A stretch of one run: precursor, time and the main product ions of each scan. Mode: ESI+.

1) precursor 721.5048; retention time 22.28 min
strong (>30%): 580.6511 703.6369 702.6597 380.4227
medium (5-30%): 579.6653 409.4166 653.3572 439.4774 685.7433 663.5024 704.7703 406.3969 662.7491 564.5950 665.6161
weak (<5%): 425.5006 566.6022 619.5105 352.2398 261.2143 686.7158 297.3145 393.4333 661.7346 351.3079 381.3477 382.4387 637.3958

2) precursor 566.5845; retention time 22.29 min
strong (>30%): 267.2122
medium (5-30%): 548.5703 300.2699
weak (<5%): 295.2646 239.1627 547.5699 549.5055 296.2431 323.2467 268.1184 310.2807

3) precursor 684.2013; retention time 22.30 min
strong (>30%): 341.0170 355.0692 359.0276 221.0839 429.0875
medium (5-30%): 281.0502 149.0445 225.0425 400.9841 147.0653 207.0319 266.9987 285.0085 299.0611 239.0943 223.0632
weak (<5%): 666.6004 475.0014 665.6049 295.1021 278.2476 296.2578 415.0368 282.2790 648.5939 418.9962 489.0546 647.6268

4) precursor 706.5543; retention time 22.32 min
strong (>30%): 164.0603 165.0436
medium (5-30%): 688.6946
weak (<5%): 687.6959 542.6213

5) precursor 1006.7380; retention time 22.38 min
strong (>30%): 988.8004
medium (5-30%): 844.9111 970.7865 727.5783 974.6558 989.8579 916.7599 740.5744 709.4742 524.6578 944.8427 687.4062 942.7333
weak (<5%): 906.9250 948.7079 953.0175 987.5142 309.2754 576.6011 794.7643 947.3677 920.8575 972.1310 525.6312 575.5951 736.7646 664.5998 870.5696

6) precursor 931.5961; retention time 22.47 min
strong (>30%): 653.2957 593.2759 652.2875
medium (5-30%): 931.5928 621.2720 654.3032
weak (<5%): 857.5560 594.2841 871.5720 579.2656 622.2736 566.2504

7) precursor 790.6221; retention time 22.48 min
strong (>30%): 183.9703 772.7288
medium (5-30%): 184.9739 185.9870
weak (<5%): 754.6749 773.5594 523.4141 526.4706

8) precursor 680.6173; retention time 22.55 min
strong (>30%): 662.6064 680.6102 278.2471 280.2628
medium (5-30%): 262.2523 644.5965 261.2208 296.2578 298.2734 260.2366 626.5851 384.3832 95.0849 263.2363 109.1007 243.2099 245.2258 468.4031 314.2689
weak (<5%): 123.1165 97.1005 119.0852 121.1009 250.2526 135.1163 539.4863 424.3784 133.1009

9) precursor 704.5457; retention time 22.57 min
strong (>30%): 164.0142 686.6705 563.5519
medium (5-30%): 685.7151 687.5906 668.6504 688.3812
weak (<5%): 549.6616 183.9605 378.3238 150.1302 669.6697 667.6595 644.6818 646.7468 564.3156 672.5742 447.4757 676.6292 327.3366 165.0513 658.5860 636.5580 590.2585 541.5764 410.4998 671.6794 579.5447

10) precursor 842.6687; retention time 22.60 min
strong (>30%): 184.0730 842.6791
medium (5-30%): 185.0767 798.6776 824.7933 662.6050 824.6727 399.9147 495.5229
weak (<5%): 267.8354 628.7845 261.2621 260.1543

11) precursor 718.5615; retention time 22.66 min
strong (>30%): 577.5831 164.0131
medium (5-30%): 700.6440
weak (<5%): 699.6398 555.4741 164.9929

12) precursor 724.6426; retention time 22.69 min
strong (>30%): 488.4854
medium (5-30%): 489.4655 486.5114 706.7399
weak (<5%): 380.3640 454.4598 381.3752 705.7552 474.5078 666.7208 439.4277

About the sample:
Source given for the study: soil microbial community
Mass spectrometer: LTQ Orbitrap Velos Pro
Preparation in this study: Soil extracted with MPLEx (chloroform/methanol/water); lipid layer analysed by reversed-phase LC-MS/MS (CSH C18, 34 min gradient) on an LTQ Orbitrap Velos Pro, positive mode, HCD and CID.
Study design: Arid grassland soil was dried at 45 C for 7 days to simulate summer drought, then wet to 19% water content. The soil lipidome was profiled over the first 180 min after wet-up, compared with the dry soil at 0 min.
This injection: treatment: rewetting with water to 19% gravimetric water; material: arid grassland soil; time: 180 min after wet-up; method: LC-MS/MS positive mode, reversed-phase lipidomics
Data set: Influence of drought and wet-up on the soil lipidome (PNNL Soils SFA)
